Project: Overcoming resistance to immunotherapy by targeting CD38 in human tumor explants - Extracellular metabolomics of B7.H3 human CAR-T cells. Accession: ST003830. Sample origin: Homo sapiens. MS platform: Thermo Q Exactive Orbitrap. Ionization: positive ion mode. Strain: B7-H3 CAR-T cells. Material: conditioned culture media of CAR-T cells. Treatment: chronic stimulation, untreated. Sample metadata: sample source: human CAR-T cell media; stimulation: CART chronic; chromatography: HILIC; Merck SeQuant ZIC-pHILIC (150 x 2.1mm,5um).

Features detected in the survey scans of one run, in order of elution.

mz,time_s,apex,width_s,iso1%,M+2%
247.092,633,2.8e5,23,-,-
155.082,633,2.8e5,40,-,-
278.087,634,2.6e6,13,13,-
151.984,634,2.1e6,9,-,-
120.011,634,1.3e6,8,-,-
284.995,634,1.1e6,12,-,-
74.024,634,9.2e5,9,-,-
195.026,634,8.8e5,9,-,-
481.055,634,8.1e5,7,-,-
525.020,634,7.3e5,6,-,-
153.999,634,6.0e5,9,-,-
371.058,634,5.5e5,8,-,-
268.103,634,4.2e5,22,-,-
248.042,634,3.3e5,8,-,-
187.071,634,3.2e5,12,-,-
790.381,634,2.9e5,6,-,-
495.033,634,2.7e5,7,-,-
303.177,634,2.6e5,9,-,-
152.991,634,2.6e5,9,-,-
319.008,634,2.5e5,7,-,-
289.162,634,2.4e5,8,-,-
122.027,635,1.2e6,13,-,-
88.076,635,9.6e5,133,-,-
318.202,635,8.9e5,9,19,-
285.021,635,7.1e5,12,-,-
245.023,635,6.9e5,10,-,-
251.041,635,6.0e5,9,-,-
224.005,635,4.4e5,8,-,-
76.076,635,3.0e5,13,-,-
353.047,635,2.9e5,6,-,-
196.010,636,4.6e5,9,-,-
257.124,636,3.3e5,9,-,-
206.066,638,7.0e5,13,-,-
228.196,639,9.0e5,152,-,-
293.098,639,5.2e5,9,-,-
164.056,639,3.1e5,15,-,-
262.103,640,1.6e6,10,11,-
244.045,640,3.5e5,7,-,-
656.885,641,9.0e5,6,-,-
276.155,641,5.0e5,14,-,-
203.007,641,4.8e5,23,-,-
678.866,641,3.1e5,5,-,-
232.082,642,3.4e5,25,-,-
98.984,643,1.0e6,10,-,-
112.039,643,7.4e5,12,-,-
414.885,643,6.9e5,14,-,-
658.742,643,2.4e5,12,-,-
336.894,645,2.0e6,13,5,-
314.108,645,1.5e6,14,13,-
400.901,645,1.1e6,12,-,-
433.887,645,1.0e6,12,-,-
140.011,645,4.6e5,9,-,-
357.934,645,4.3e5,14,-,-
620.800,645,3.9e5,12,-,-
556.794,645,3.2e5,14,-,-
573.821,645,2.4e5,12,-,-
256.928,646,8.1e5,12,-,-
399.905,646,3.0e5,12,-,-
144.982,647,8.5e5,124,-,-
654.770,647,2.8e5,16,-,-
476.828,647,2.7e5,16,-,-
333.082,647,2.6e5,14,-,-
276.196,647,2.5e5,73,-,-
438.843,648,2.1e6,16,6,-
128.034,648,8.3e5,12,-,-
176.962,648,6.1e5,23,-,-
160.043,649,3.6e5,17,-,-
335.074,650,5.8e5,10,-,-
540.835,650,5.3e5,19,-,-
460.825,650,4.3e5,16,-,-
150.055,650,2.7e5,20,-,-
578.775,650,2.6e5,16,-,-
248.088,650,2.6e5,12,-,-
454.817,650,2.4e5,15,-,-
313.052,652,1.4e6,15,11,7
273.072,652,3.0e5,10,-,-
142.948,653,6.8e5,31,-,-
198.097,653,3.9e5,9,-,-
223.075,654,8.0e5,10,-,-
358.876,654,4.4e5,21,-,-
233.113,654,2.8e5,9,-,-
212.084,654,2.3e5,9,-,-
203.053,655,8.1e5,9,-,-
495.220,655,3.1e5,12,-,-
287.033,655,2.3e5,9,-,-
83.060,657,2.4e6,52,-,-
194.085,657,7.0e5,32,-,-
300.082,657,6.0e5,10,-,-
248.113,657,3.7e5,9,-,-
293.098,657,3.3e5,13,-,-
245.077,659,5.0e5,10,-,-
293.145,659,3.1e5,10,-,-
295.150,659,2.8e5,15,-,-
170.093,660,2.8e5,57,-,-
525.222,661,6.5e5,9,27,-
237.016,661,2.6e5,9,-,-
176.103,661,2.5e5,18,-,-
263.135,661,2.4e5,18,-,-
273.037,661,2.4e5,13,-,-
471.219,662,1.7e6,14,20,-
521.112,662,8.3e5,14,-,-
317.145,662,5.4e5,20,-,-
301.150,662,4.7e5,16,-,-
219.005,662,4.5e5,10,-,-
380.858,662,4.4e5,14,-,-
166.098,662,4.3e5,93,-,-
143.129,662,3.4e5,12,-,-
247.104,663,1.3e6,12,-,-
70.065,663,3.8e5,25,-,-
518.127,663,3.6e5,13,-,-
337.236,663,3.2e5,10,-,-
70.064,663,2.6e5,16,-,-
341.164,664,1.6e6,8,33,-
337.334,664,8.7e5,8,-,-
415.149,664,8.2e5,13,-,-
337.138,664,6.5e5,14,-,-
257.161,664,6.2e5,14,-,-
245.124,664,5.2e5,16,-,-
278.124,664,5.1e5,14,-,-
337.132,664,4.8e5,12,-,-
337.103,664,4.8e5,14,-,-
340.666,664,4.8e5,9,-,-
265.112,664,4.7e5,21,-,-
291.166,664,4.5e5,12,-,-
257.124,664,3.9e5,14,-,-
202.124,664,3.1e5,9,-,-
597.100,664,2.3e5,6,-,-
193.134,664,2.3e5,112,-,-
440.149,665,1.9e6,12,-,-
363.168,665,1.6e6,13,17,-
519.124,665,1.4e6,12,24,-
548.261,665,1.2e6,13,30,-
130.098,665,6.5e5,23,-,-
338.183,665,5.4e5,7,-,-
275.171,665,4.6e5,12,-,-
362.172,665,3.8e5,13,-,-
158.093,665,3.4e5,13,-,-
175.119,667,2.2e6,17,9,-
457.131,667,1.4e6,14,16,-
260.113,667,6.2e5,12,-,-
353.167,667,5.8e5,14,-,-
203.114,667,5.5e5,10,-,-
217.130,667,5.1e5,22,-,-
84.292,667,5.0e5,14,-,-
198.113,667,4.0e5,35,-,-
187.119,667,2.8e5,13,-,-
393.151,667,2.5e5,8,-,-
232.118,667,2.5e5,12,-,-
216.123,667,2.4e5,16,-,-
338.342,667,2.3e5,43,-,-
359.154,668,1.9e6,13,14,-
110.060,668,7.9e5,43,-,-
333.140,668,4.4e5,15,-,-
582.273,668,2.7e5,21,-,-
156.102,668,2.6e5,105,-,-
290.269,668,2.4e5,137,-,-
375.128,668,2.3e5,12,-,-
111.044,669,4.6e5,17,-,-
200.201,669,2.8e5,73,-,-
144.138,669,2.3e5,8,-,-
351.150,670,5.2e5,17,-,-
553.180,670,4.9e5,10,-,-
305.146,670,4.4e5,13,-,-
314.108,670,3.5e5,12,-,-
291.155,671,5.9e5,12,-,-
284.197,671,4.2e5,31,-,-
331.148,671,4.2e5,15,-,-
260.088,671,3.5e5,8,-,-
372.952,671,2.3e5,27,-,-
274.056,672,1.1e6,9,-,-
278.087,672,3.8e5,13,-,-
203.139,672,2.9e5,8,-,-
200.056,672,2.6e5,12,-,-
182.045,672,2.5e5,10,-,-
112.087,674,2.0e6,27,-,-
206.114,674,2.5e5,13,-,-
323.156,675,1.3e6,13,13,-
210.061,675,7.9e5,9,-,-
315.152,676,2.3e6,14,13,-
83.060,676,2.1e6,159,-,-
130.086,676,7.6e5,16,-,-
248.077,676,6.0e5,12,-,-
369.101,676,4.1e5,9,-,-
231.011,676,3.6e5,21,-,-
392.969,676,2.8e5,17,-,-
240.142,676,2.5e5,182,-,-
167.082,676,2.5e5,91,-,-
138.055,677,1.1e6,13,-,-
340.087,677,1.0e6,13,12,-
252.993,677,1.0e6,22,-,-
362.069,677,5.1e5,14,-,-
414.951,677,4.9e5,13,-,-
172.108,677,3.6e5,16,-,-
419.079,677,2.8e5,9,-,-
203.159,677,2.8e5,19,-,-
120.044,677,2.4e5,12,-,-
300.108,678,8.0e5,13,-,-
181.009,678,6.1e5,34,-,-
203.141,678,5.4e5,14,-,-
436.933,678,2.5e5,24,-,-
